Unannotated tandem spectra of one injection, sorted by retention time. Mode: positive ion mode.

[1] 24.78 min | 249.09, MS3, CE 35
VS (above 50% of base peak): 149.012, 231.081
S (15-50%): 130.916
W (below 4%): 221.222, 205.127, 175.071, 213.106

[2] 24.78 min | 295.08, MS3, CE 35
VS (above 50% of base peak): 277.094
S (15-50%): 267.149
M (4-15%): 249.136, 168.932, 239.057, 186.917, 177.029, 262.898, 229.066
W (below 4%): 225.161, 221.089, 253.311, 232.927, 206.562

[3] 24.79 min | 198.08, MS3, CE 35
VS (above 50% of base peak): 123.996
M (4-15%): 180.062

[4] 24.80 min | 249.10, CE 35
VS (above 50% of base peak): 230.954, 148.942
S (15-50%): 130.909
M (4-15%): 172.960
W (below 4%): 175.173, 74.995, 116.903

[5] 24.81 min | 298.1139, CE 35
VS (above 50% of base peak): 166.008, 249.057
S (15-50%): 152.059
W (below 4%): 279.097, 280.113, 266.883, 262.978

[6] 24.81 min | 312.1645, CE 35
VS (above 50% of base peak): 249.011, 295.128
S (15-50%): 267.100
W (below 4%): 268.863, 179.992, 277.014, 207.904, 271.160, 284.999, 298.179, 263.715, 213.214

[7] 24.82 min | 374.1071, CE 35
VS (above 50% of base peak): 197.993
M (4-15%): 123.938, 179.946
W (below 4%): 356.213, 222.252, 365.444, 362.414

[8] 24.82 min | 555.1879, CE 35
VS (above 50% of base peak): 289.100, 528.821, 290.056
S (15-50%): 492.555, 547.245, 537.909
M (4-15%): 394.159, 418.376, 510.035, 514.876, 392.354, 370.160, 484.491, 509.149, 430.479, 260.168, 512.192, 474.242, 466.138, 316.103, 373.192, 429.446, 544.806, 314.305, 524.336, 542.097, 414.929, 543.982
W (below 4%): 268.216, 286.135, 501.398, 272.193, 330.227, 454.984, 522.174, 436.998

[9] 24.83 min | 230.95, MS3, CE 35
VS (above 50% of base peak): 130.773
S (15-50%): 175.105
M (4-15%): 112.985
W (below 4%): 203.079, 157.162, 212.939, 229.275, 74.926, 131.430, 67.717, 118.149, 189.058

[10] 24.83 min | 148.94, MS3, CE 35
VS (above 50% of base peak): 130.906
M (4-15%): 92.932, 74.865
W (below 4%): 101.035, 56.737, 119.031

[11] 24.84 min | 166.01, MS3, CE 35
VS (above 50% of base peak): 148.939
M (4-15%): 134.961

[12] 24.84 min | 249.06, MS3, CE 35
VS (above 50% of base peak): 230.892, 149.109
S (15-50%): 131.048
M (4-15%): 90.106

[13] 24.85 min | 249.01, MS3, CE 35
VS (above 50% of base peak): 231.031, 148.980
S (15-50%): 130.980
W (below 4%): 93.050, 197.090, 221.172, 225.147, 112.875

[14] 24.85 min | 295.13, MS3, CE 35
VS (above 50% of base peak): 277.175
S (15-50%): 248.974, 168.937
M (4-15%): 252.869, 242.911, 233.041, 185.056, 153.186, 210.934
W (below 4%): 231.261, 162.830, 208.888, 177.182, 216.905, 266.820, 238.859

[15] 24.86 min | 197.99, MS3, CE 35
VS (above 50% of base peak): 124.002
M (4-15%): 180.190

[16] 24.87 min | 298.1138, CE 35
VS (above 50% of base peak): 151.995, 166.115, 249.107
W (below 4%): 279.163, 280.244, 267.001

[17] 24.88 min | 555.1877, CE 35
VS (above 50% of base peak): 537.754
S (15-50%): 529.422, 289.206, 471.323
M (4-15%): 514.566, 289.947, 536.439, 418.983, 544.264

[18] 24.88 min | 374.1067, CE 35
VS (above 50% of base peak): 198.096
M (4-15%): 180.163, 123.934
W (below 4%): 364.826, 346.851, 247.995, 302.986, 105.848, 359.417

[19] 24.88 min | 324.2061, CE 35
VS (above 50% of base peak): 268.224
W (below 4%): 212.107, 306.289

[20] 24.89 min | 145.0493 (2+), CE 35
VS (above 50% of base peak): 126.952
S (15-50%): 98.923
W (below 4%): 84.843

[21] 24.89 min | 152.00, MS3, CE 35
VS (above 50% of base peak): 134.972
S (15-50%): 110.164

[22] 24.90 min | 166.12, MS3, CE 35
VS (above 50% of base peak): 149.030

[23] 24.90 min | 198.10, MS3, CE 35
VS (above 50% of base peak): 123.903
M (4-15%): 180.107

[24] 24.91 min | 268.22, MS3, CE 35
VS (above 50% of base peak): 212.049
M (4-15%): 252.155
W (below 4%): 183.915, 165.932

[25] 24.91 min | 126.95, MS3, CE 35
VS (above 50% of base peak): 98.973
W (below 4%): 84.863

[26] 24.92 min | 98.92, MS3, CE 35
VS (above 50% of base peak): 80.933
S (15-50%): 71.065

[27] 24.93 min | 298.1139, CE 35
VS (above 50% of base peak): 152.033
S (15-50%): 166.103, 249.013
W (below 4%): 279.186, 267.045, 280.190

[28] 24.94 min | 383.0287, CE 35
VS (above 50% of base peak): 341.958, 315.929
S (15-50%): 373.403, 364.315, 292.895, 302.857, 253.153, 365.011, 239.223
M (4-15%): 294.220, 236.066, 220.923, 366.228, 322.766, 265.803, 276.285
W (below 4%): 245.773

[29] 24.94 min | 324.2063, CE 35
VS (above 50% of base peak): 268.107
W (below 4%): 212.136, 306.136

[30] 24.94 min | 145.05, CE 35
VS (above 50% of base peak): 126.889
S (15-50%): 98.970

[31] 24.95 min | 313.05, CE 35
VS (above 50% of base peak): 295.075, 267.032
S (15-50%): 249.026
M (4-15%): 277.144
W (below 4%): 285.134, 250.177, 269.118, 243.076, 187.092, 257.018

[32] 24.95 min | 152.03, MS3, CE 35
VS (above 50% of base peak): 134.990
S (15-50%): 109.845

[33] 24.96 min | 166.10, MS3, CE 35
VS (above 50% of base peak): 148.994
M (4-15%): 110.171

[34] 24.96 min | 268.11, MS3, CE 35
VS (above 50% of base peak): 212.084
M (4-15%): 252.184
W (below 4%): 196.121

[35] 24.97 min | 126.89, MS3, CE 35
VS (above 50% of base peak): 98.893
W (below 4%): 85.011

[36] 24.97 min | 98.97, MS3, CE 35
VS (above 50% of base peak): 53.002, 80.907

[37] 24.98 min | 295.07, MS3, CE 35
VS (above 50% of base peak): 277.101
S (15-50%): 249.063
M (4-15%): 168.987, 224.980, 267.114, 239.030
W (below 4%): 187.094, 204.994, 221.015, 193.052, 211.111, 259.014, 253.223, 251.233, 252.280, 233.122, 243.113, 235.229

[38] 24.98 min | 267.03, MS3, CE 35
VS (above 50% of base peak): 249.067
S (15-50%): 221.133
W (below 4%): 239.183, 223.070, 224.901, 204.895

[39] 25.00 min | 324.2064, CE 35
VS (above 50% of base peak): 268.246
W (below 4%): 212.182, 306.191

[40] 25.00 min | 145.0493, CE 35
VS (above 50% of base peak): 126.917
S (15-50%): 98.902

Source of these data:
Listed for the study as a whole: food metagenome, blank sample
Mass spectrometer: LTQ-FT (Thermo Fisher Scientific)
This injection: organism: food metagenome; food: Bread
Study: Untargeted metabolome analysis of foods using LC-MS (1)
